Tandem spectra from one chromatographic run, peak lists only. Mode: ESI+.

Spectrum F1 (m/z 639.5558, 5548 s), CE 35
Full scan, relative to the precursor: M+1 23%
M/Z	Int.
621.5074	100
387.0487	35
369.4307	27
389.4061	25
375.8384	19
545.8325	15
521.4468	14
552.7175	14
371.1933	14
611.7905	14
331.2951	13
566.4588	12
625.3135	8
602.5567	8
283.3019	6
249.2921	5
406.7874	5
373.2230	5
390.6943	5
446.2037	4
377.1144	4
341.2233	4

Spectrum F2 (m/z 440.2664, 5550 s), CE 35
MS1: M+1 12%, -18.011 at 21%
M/Z	Int.
422.0924	100
353.3763	58
386.8449	29
325.8056	28
286.0313	19
280.3264	10
131.1127	8
345.3918	6
403.9440	6
134.9135	6
396.1853	6
201.0621	5
383.8935	5
424.1724	5
390.8029	4
163.0067	4
211.0107	4
411.8909	4
384.7704	3
368.8460	3
277.1590	3

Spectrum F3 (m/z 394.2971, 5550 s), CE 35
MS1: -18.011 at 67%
M/Z	Int.
352.8862	100
317.9313	56
377.2801	33
323.0158	32
327.1050	31
363.1575	27

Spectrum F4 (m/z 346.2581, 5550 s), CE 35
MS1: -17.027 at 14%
M/Z	Int.
328.2434	100
328.9969	50
310.1442	39
279.2194	31
297.1497	29
169.0148	19
227.0925	18
251.1122	11
315.0207	11
243.2229	10
136.9415	10
221.2462	9
275.3213	9
153.0969	8
237.1451	8
156.8697	8
141.0456	8
293.0131	7
133.0706	7
135.0992	7
252.9910	6
210.0705	6

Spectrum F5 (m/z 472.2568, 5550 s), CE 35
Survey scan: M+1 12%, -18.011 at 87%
M/Z	Int.
454.1284	100
431.1077	34
455.1547	33
436.3506	31
426.4103	28
401.1203	22
437.4825	20
409.0169	18
189.1660	18
441.3233	16
453.2808	16
427.4571	12
147.1455	10
325.2340	9
225.1038	9
423.3210	9
344.2427	9
377.0701	8
217.9773	8
185.0139	8
271.2131	7
385.2885	7

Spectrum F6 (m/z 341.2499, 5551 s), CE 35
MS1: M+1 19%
M/Z	Int.
325.2687	100

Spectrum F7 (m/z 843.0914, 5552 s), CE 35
M/Z	Int.
825.1403	100
784.8809	70
696.6985	68
735.8651	61
337.1561	60
424.7042	60
508.1570	54
744.2386	53
315.1423	48
808.7842	46
712.8284	37
806.4253	29
466.4002	24
480.0383	23
761.5812	21
776.2391	20
794.5395	20
662.3690	20
807.7413	19
725.6741	18
605.4173	13

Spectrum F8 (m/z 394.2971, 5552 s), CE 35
M/Z	Int.
376.1555	100
186.0479	85
291.1008	67
367.0347	53
309.3786	52
265.2083	45
220.9617	37
353.2269	34
363.1556	23
369.2240	23
195.1368	21
344.8630	21
279.7697	19
321.7623	19
201.1040	18
224.0861	17
185.0063	14
263.2555	14
202.0173	12
319.3440	10
295.0281	10
352.2859	10

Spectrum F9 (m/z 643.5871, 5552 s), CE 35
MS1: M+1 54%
M/Z	Int.
625.4261	100
468.8211	56
356.1868	27
622.5975	19
626.3239	17
616.1905	14
302.0721	13
540.3792	13
585.7151	11
445.2919	9
473.4668	9
608.7617	9
499.0925	8
334.0244	8
391.8950	8
264.7366	8
544.6376	7
573.0608	7
327.2661	7
417.2872	7
393.0898	6
576.3430	6

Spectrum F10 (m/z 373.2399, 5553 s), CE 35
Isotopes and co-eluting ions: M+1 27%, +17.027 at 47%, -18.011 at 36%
M/Z	Int.
355.1308	100
281.3354	43
279.2225	25
273.2388	8
337.3353	7
245.2369	7
355.9513	6
120.8622	6
296.0626	5
197.1889	5
357.1222	5
338.3140	5
342.3971	4
291.1069	4
281.9492	4
255.1629	4
211.1117	3
311.3345	3
134.9307	3

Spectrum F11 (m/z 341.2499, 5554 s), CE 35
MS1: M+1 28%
M/Z	Int.
323.2708	100
247.1933	7
168.9275	5
149.1614	4
210.8253	3
305.0959	3
159.1475	3
160.8784	3

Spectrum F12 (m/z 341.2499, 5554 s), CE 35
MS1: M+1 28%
M/Z	Int.
325.2424	100
301.1970	7
294.0525	4
123.0784	3

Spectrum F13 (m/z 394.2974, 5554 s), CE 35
M/Z	Int.
345.0530	100
169.1339	85
377.1962	77
341.2762	54
363.3215	34
368.2088	27
197.8530	26
201.1581	25
362.7018	20
252.1847	17
349.1460	16
334.3301	14

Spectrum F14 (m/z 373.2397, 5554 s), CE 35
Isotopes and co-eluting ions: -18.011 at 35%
M/Z	Int.
355.2709	100
279.2230	30
281.2567	26
356.3810	11
337.3341	10
313.1961	7
265.0869	6
135.0885	6
243.2583	5
234.9067	5
326.9676	5
263.0566	4
305.1559	4
169.0614	4
159.0762	3
241.1058	3
345.1174	3
259.0512	3
211.1831	3

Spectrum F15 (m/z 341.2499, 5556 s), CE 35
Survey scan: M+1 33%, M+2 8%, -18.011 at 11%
M/Z	Int.
323.2397	100
247.3031	8
305.3315	5
299.2444	4

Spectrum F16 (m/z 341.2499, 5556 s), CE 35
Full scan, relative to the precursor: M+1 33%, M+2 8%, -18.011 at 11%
M/Z	Int.
325.1938	100
249.2749	5
307.3554	4
325.8746	4
301.1065	4
226.9034	3

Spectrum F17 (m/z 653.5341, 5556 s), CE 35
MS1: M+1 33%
M/Z	Int.
635.6075	100
190.9671	34
607.3198	21
565.3430	19
606.7169	15
498.7423	15
617.4106	14
578.9572	14
447.4366	10
396.0089	10
599.2772	10
636.7675	9
439.7610	7

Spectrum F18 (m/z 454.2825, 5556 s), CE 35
M/Z	Int.
436.1618	100
408.3003	22
419.0869	20
299.2703	15
437.3161	14
413.3537	13
179.2292	12
363.9052	12
277.1237	11
310.2613	11
249.3013	10
423.4540	10
426.3495	10
215.2595	9
163.1639	8
353.7302	8
378.4195	7
245.1747	7
185.1739	7
292.2931	7
284.0975	6
282.8855	6

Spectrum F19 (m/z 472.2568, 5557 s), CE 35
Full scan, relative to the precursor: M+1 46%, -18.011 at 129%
M/Z	Int.
454.0534	100
431.0214	68
419.0518	30
177.1266	25
224.8631	24
406.1856	18
335.2108	17
425.9923	14
233.1538	11
187.0769	10
267.0838	9
423.4811	9
454.7710	8
157.0181	8
273.2761	8
201.0562	8
135.1331	7
401.2939	7
330.2708	4
148.9640	3

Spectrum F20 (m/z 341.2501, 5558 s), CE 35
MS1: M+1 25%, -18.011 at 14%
M/Z	Int.
323.2599	100
247.3034	11
305.2733	5
143.0195	4
295.2213	4
299.2619	4
210.8922	3

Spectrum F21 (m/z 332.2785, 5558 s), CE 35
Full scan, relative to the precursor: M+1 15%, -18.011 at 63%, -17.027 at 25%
M/Z	Int.
314.2520	100
279.2453	48
255.2191	26
315.0550	25
283.2452	23
238.9062	18
312.8888	15
225.2360	14
195.0938	12
209.1801	11
301.1242	8
159.0133	7
269.2706	7
167.1761	7
296.9098	6
162.8536	6
137.0725	5
282.2636	5
273.1355	5
168.9649	5
330.2855	3

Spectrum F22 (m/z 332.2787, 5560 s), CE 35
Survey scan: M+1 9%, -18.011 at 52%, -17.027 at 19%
M/Z	Int.
314.1009	100
315.0494	41
283.1022	21
220.7476	19
261.3078	14
254.8353	12
296.9521	10
163.0208	9
207.1251	8
296.1443	7
201.1164	6
291.0005	6
141.0630	5
241.1452	4
271.9695	3
262.9981	3

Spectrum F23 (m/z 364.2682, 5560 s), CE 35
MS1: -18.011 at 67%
M/Z	Int.
346.1598	100
347.0575	58
355.7785	39
332.9650	36
237.2225	29
154.9523	24
315.0765	22
294.3010	21
329.8436	21
148.8370	21
253.1657	18
286.9475	18
221.2140	18
297.1640	18
119.0015	16
126.9071	15
329.1202	14
214.7905	13
147.1633	12
143.0559	11
318.7619	11
223.1507	11

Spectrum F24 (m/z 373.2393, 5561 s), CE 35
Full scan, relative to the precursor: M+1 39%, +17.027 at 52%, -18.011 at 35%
M/Z	Int.
355.3314	100
279.2682	47
354.7031	19
281.3467	13
256.9932	8
116.9735	8
286.9134	7
231.0375	7
201.0706	6
172.8183	6
345.2375	5
264.9830	5
327.1756	4
342.1599	4
263.2729	4
313.2211	4
301.0842	3

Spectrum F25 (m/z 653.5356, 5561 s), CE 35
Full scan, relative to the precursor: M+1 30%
M/Z	Int.
635.7106	100
599.7708	9
639.0324	8
493.3353	6
320.6786	6
387.0688	5
465.4572	5
555.5109	5
389.1343	5
396.2141	5
305.0535	4
413.4627	4
600.8578	4
296.0856	3
625.5806	3

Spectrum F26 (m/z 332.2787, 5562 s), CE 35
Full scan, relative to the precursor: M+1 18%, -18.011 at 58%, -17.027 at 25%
M/Z	Int.
314.3346	100
315.1909	65
279.2511	56
301.1830	56
285.9611	45
296.7593	43
290.7495	40
221.2249	27
265.0420	24
165.1337	23
238.2688	22
247.1097	20
161.1008	13
182.8558	13
289.0826	12
220.2676	10
306.0812	10
260.9774	10
108.9348	9
98.8912	9
283.0854	8
121.0948	7

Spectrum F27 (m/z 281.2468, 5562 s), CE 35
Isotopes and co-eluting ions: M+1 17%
M/Z	Int.
245.2516	100
263.1330	95
239.2537	49
183.1051	22
205.1667	13
189.0656	13
223.1040	12
237.1989	9
138.9890	7
160.9057	7
141.0798	6
203.1405	6
217.2224	6
250.0641	5
168.9791	5
108.9501	5
225.2370	5
265.2177	5
120.8987	5
235.1880	4
95.0440	4
149.0151	4

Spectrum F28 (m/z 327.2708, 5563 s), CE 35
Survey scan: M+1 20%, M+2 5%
M/Z	Int.
311.1855	100
298.1442	11
251.0526	11
249.1251	6
252.8479	5
297.3027	5
312.0358	5
309.2460	4
215.1544	4

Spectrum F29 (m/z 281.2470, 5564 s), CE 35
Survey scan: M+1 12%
M/Z	Int.
245.2030	100
263.1437	85
239.1332	23
205.1408	19
183.0281	10
147.1547	6
203.1608	5
163.0663	5
207.0905	4
217.0437	4
149.1180	4
199.2472	4
168.9221	4
152.9660	4
265.2236	4
245.9411	3
187.0942	3

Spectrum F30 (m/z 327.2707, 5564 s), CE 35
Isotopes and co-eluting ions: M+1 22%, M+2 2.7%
M/Z	Int.
310.2768	100
297.2148	25
279.2423	22
200.2534	8
228.0818	7
300.3341	6
249.1921	5
311.1848	5

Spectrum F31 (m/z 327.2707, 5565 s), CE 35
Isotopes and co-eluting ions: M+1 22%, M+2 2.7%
M/Z	Int.
311.1627	100
298.2390	25
252.9828	22
250.9149	11
297.2541	10
228.1718	8
312.1539	8
249.2787	7
280.1933	7
227.1859	7
287.9050	5
145.1346	5
187.2009	5
235.0084	5
167.0441	4
173.1676	4
120.8345	4
215.0628	4
161.9187	4
165.0076	4
171.0790	3
174.9466	3

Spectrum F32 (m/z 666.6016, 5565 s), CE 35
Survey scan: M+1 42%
M/Z	Int.
648.0604	100
649.4684	64
637.1279	61
340.2277	27
624.8814	20
584.4617	19
537.2053	17
382.3118	14
440.3402	14
631.2005	13
378.0507	12
583.2336	11
353.7979	10
601.7124	10
607.7943	9
620.3744	7
618.5338	5
648.6895	5
630.2918	5
471.0902	4
635.5377	4
501.1885	4

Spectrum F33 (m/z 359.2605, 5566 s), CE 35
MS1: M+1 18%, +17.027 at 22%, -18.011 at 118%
M/Z	Int.
341.3492	100
251.2954	27
323.2091	6
247.1819	5

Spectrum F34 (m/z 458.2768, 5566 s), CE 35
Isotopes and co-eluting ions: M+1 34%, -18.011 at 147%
M/Z	Int.
440.2941	100
439.2771	50
239.1829	28
409.2321	23
408.4859	21
207.0559	19
305.2416	14
415.1752	13
339.2103	13
449.7127	12
351.9825	12
417.7675	12
343.8241	11
429.8291	10
369.0291	9
187.0764	9
204.9928	8
441.3991	8
442.2666	8
216.7463	7
120.0283	7
241.0717	7

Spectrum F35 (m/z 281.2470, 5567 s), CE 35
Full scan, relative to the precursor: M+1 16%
M/Z	Int.
245.2867	100
263.3036	98
239.2353	40
205.1349	20
182.9130	17
168.9638	15
94.9728	8
235.1679	8
189.1432	8
175.1020	7
221.2394	7
223.2178	7
133.0988	6
250.0756	6
196.9342	6
163.0169	4
148.9253	4
224.9291	3
135.0336	3
121.0504	3
161.1431	3

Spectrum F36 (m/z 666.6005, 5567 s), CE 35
M/Z	Int.
648.3305	100
630.4554	47
652.0566	45
619.7999	42
617.6950	12
635.3036	12
469.2548	10

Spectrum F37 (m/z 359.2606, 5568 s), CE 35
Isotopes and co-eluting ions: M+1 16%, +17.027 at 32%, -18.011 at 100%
M/Z	Int.
341.2419	100
251.1340	22
265.2145	11
247.1964	6

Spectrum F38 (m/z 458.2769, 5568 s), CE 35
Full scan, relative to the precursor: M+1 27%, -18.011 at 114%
M/Z	Int.
440.2159	100
439.4378	31
441.1114	30
172.9878	26
423.0118	19
207.0063	18
403.8132	17
409.0986	15
443.9054	13
412.6966	11
194.1424	11
369.2167	10
204.9715	9
185.8978	8
179.2258	8
417.2511	8
427.2484	7
429.4437	7
398.3270	7
214.1938	7
381.2789	7
300.8693	6

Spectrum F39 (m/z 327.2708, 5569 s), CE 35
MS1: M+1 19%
M/Z	Int.
310.1724	100
297.1411	23
279.1619	13
250.2647	4
228.0756	4
282.2234	4
199.9712	4
311.3625	3
214.0342	3

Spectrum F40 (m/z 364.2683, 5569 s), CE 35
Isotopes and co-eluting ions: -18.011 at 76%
M/Z	Int.
346.1167	100
141.1315	21
333.3922	20
318.0439	18
329.1573	17
328.2998	16
203.2546	15
346.8125	14
347.4319	13
231.0426	13
306.0814	11
332.7306	11
154.9886	10
165.0657	9
335.9387	8
297.2317	8
147.1369	8
264.0839	7
315.2257	7
161.2030	7
180.1161	6
323.1267	6

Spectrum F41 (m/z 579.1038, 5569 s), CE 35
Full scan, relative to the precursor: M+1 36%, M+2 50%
M/Z	Int.
562.9682	100
475.1609	10
560.9216	6
401.1349	5
371.1616	4
508.6753	3

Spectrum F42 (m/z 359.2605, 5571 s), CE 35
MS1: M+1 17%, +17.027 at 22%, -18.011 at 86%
M/Z	Int.
341.2455	100
251.1785	22
265.2325	16
315.3211	5
247.3112	5

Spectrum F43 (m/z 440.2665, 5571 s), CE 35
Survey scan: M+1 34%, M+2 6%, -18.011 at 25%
M/Z	Int.
422.1814	100
362.8951	41
398.1288	39
404.1709	19
296.7440	18
299.0980	17
143.0357	17
229.1658	15
374.2543	15
283.2646	14
352.9853	13
339.3378	12
199.1682	9
190.9969	6
343.0903	4
422.9422	4

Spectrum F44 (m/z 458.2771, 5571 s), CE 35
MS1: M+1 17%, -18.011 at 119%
M/Z	Int.
440.3875	100
439.6855	46
441.2919	41
427.1101	32
414.0080	32
398.9309	29
364.1139	20
255.1586	19
283.3022	16
205.1268	15
187.2051	13
384.4116	13
172.9631	13
443.1571	12
404.7589	12
355.1859	11
395.3535	10
247.1301	8
423.3700	8
206.8289	8
349.2799	8
268.1376	7

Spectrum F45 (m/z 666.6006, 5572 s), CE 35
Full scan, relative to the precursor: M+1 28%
M/Z	Int.
649.9199	100
648.0956	75
583.3025	54
631.3213	39
420.7344	38
574.2792	33
473.5394	33
630.3740	30
566.3055	24
623.5607	23
315.2927	18
271.1308	17
339.1385	16
613.3328	14
606.1840	13
468.2784	13
625.7094	12
642.7889	11
581.2389	10
232.0477	9
416.6782	8
480.5544	7

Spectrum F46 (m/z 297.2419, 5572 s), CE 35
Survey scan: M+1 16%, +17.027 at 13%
M/Z	Int.
279.1413	100
239.1687	9
197.1138	6
138.9958	4
221.1293	3
237.2604	3

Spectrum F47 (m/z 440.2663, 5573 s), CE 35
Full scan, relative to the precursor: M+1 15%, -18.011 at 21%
M/Z	Int.
422.2454	100
421.4904	41
423.2283	29
409.3435	27
387.1100	26
404.8577	22
353.2565	21
366.3170	19
339.3339	17
366.9182	15
425.1792	12
403.0321	12
394.3534	10
276.9816	10
313.0338	9
345.2517	9
215.1662	8
406.3998	7
398.9157	7
219.0261	6
419.8039	6
348.3700	6

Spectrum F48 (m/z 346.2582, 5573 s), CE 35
M/Z	Int.
328.1686	100
279.2030	37
328.9811	30
310.3011	25
297.0479	17
155.2035	12
151.1589	11
140.9575	10
195.1405	9
304.9012	9
221.1924	9
293.1725	7
182.9977	7
163.2116	7
275.2287	6
311.2436	6
251.2885	6
212.9521	6
219.1477	6
261.3032	5
199.2039	5
254.9973	5

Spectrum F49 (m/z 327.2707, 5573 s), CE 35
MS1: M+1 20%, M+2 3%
M/Z	Int.
310.2626	100
297.1459	25
279.2698	13
311.1392	9
250.1393	4
282.2750	3
228.2265	3

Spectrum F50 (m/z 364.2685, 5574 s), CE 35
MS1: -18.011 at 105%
M/Z	Int.
346.4021	100
329.1585	54
347.2523	33
180.8785	27
148.9340	25
159.1544	20
272.9749	18
319.7406	14
296.8915	14
276.7390	12
122.9763	12
109.0475	11
251.3137	10
165.1062	9
126.8637	9
174.9731	9
248.2399	8
160.9273	8
234.0601	5
157.1805	4
323.0874	4
193.0014	3

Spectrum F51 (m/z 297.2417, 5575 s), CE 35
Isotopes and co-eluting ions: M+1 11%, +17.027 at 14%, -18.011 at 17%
M/Z	Int.
279.1844	100
239.1141	11
197.0043	4
221.0894	4

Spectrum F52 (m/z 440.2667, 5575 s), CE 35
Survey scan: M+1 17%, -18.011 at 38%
M/Z	Int.
422.2174	100
394.0963	50
421.3586	48
203.1492	19
425.3749	15
391.4270	14
353.0729	12
179.0275	11
346.1391	11
381.7075	10
208.2155	10
404.7608	10
301.8865	9
348.6826	9
175.0001	9
339.3901	9
365.6790	8
252.1849	8
388.7070	7
356.9200	7
378.8993	6
387.1677	6

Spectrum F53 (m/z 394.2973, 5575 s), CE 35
M/Z	Int.
376.1601	100
377.4461	91
171.1351	31
362.8192	30
350.1544	28
321.1660	25
353.4041	24
359.2263	23
375.0737	19
340.9399	18
326.7366	14
348.0807	13
311.8786	13
144.8989	12
197.0166	12
203.0723	10
201.1259	9
282.2703	8
192.0719	8
293.1407	5
156.9019	5

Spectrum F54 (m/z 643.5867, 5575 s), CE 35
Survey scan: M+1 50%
M/Z	Int.
625.0209	100
627.4493	22
625.6274	16
401.2432	14
327.0735	13
595.6013	13
240.8768	11
512.5338	11
556.2249	9
381.3314	9
583.4857	8
478.9421	8
390.1436	7
601.7355	6
445.2447	6
254.2827	6
597.1232	6
571.9360	5
633.8161	5

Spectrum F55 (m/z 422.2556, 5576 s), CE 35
M/Z	Int.
404.1537	100
386.8260	71
355.2999	68
337.3157	49
373.0042	39
265.1935	28
369.1858	27
376.4289	26
405.2073	22
357.2761	22
319.2303	19
351.3788	16
273.2072	15
360.2969	15
365.6672	15
327.2386	15
277.2840	14
288.0864	14
261.0762	14
279.2081	13
139.0462	13
194.8537	13

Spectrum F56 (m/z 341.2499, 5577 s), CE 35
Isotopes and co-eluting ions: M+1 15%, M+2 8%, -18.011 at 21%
M/Z	Int.
325.3570	100
307.2611	10
249.0938	4
287.1226	4
111.0543	3

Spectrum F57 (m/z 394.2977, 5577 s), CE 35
M/Z	Int.
376.2285	100
377.2292	77
226.7426	28
341.2836	25
359.1567	23
173.0731	22
349.6911	20
311.1786	19
344.9725	18
351.0258	11
238.2005	9
332.0464	8
365.0175	8
141.1537	8
191.0133	8
327.3140	7
258.8990	6
368.0826	6
391.3710	6
310.1736	6
266.0952	5
170.0496	5

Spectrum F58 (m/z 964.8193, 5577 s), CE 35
M/Z	Int.
946.1841	100
464.7452	70
395.2374	16
689.4507	13
379.0993	10
741.4654	7

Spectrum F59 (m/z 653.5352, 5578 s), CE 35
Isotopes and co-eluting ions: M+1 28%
M/Z	Int.
635.5490	100
407.3661	13
617.6976	10
383.2752	7
389.3845	7
359.1864	7
609.7128	6
481.4966	6
401.3969	5
344.1213	5
426.2435	5
445.7049	5
299.3278	5
468.3784	4
425.1049	3
384.4695	3
193.0837	3
517.0558	3

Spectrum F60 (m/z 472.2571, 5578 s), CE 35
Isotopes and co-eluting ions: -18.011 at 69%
M/Z	Int.
454.1671	100
423.2981	20
454.9849	15
235.1968	10
431.1070	9
218.9726	8
419.0689	7
350.0834	7
331.2081	7
437.1502	6
361.2206	6
233.0289	5
406.2497	5
218.1964	5
276.1208	4
447.1605	4
362.9789	4
249.0184	4
394.7801	3
401.0326	3

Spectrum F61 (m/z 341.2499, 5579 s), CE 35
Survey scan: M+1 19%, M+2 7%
M/Z	Int.
323.2380	100
299.3691	5
245.1914	5
173.0650	5
305.1974	5
210.9421	4
120.9928	4

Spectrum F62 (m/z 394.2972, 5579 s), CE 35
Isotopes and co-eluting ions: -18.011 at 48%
M/Z	Int.
376.3426	100
275.1450	33
358.8423	25
377.1498	24
327.1925	22
363.4008	18
165.0439	16
227.9109	14
151.1833	14
146.0951	13
223.1624	12
168.9841	12
351.8191	11
352.8687	11
348.1404	11
374.1198	9
265.1361	8
341.3461	8
237.8634	8
271.1556	7
349.1898	7
184.9654	6

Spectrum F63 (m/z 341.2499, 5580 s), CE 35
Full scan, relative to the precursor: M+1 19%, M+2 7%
M/Z	Int.
325.2106	100
188.9865	6
307.0307	6
311.1302	4
273.0399	4
326.2322	3
229.2120	3

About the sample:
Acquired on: LTQ-FT (Thermo Fisher Scientific)
Sample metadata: blank injection
Project: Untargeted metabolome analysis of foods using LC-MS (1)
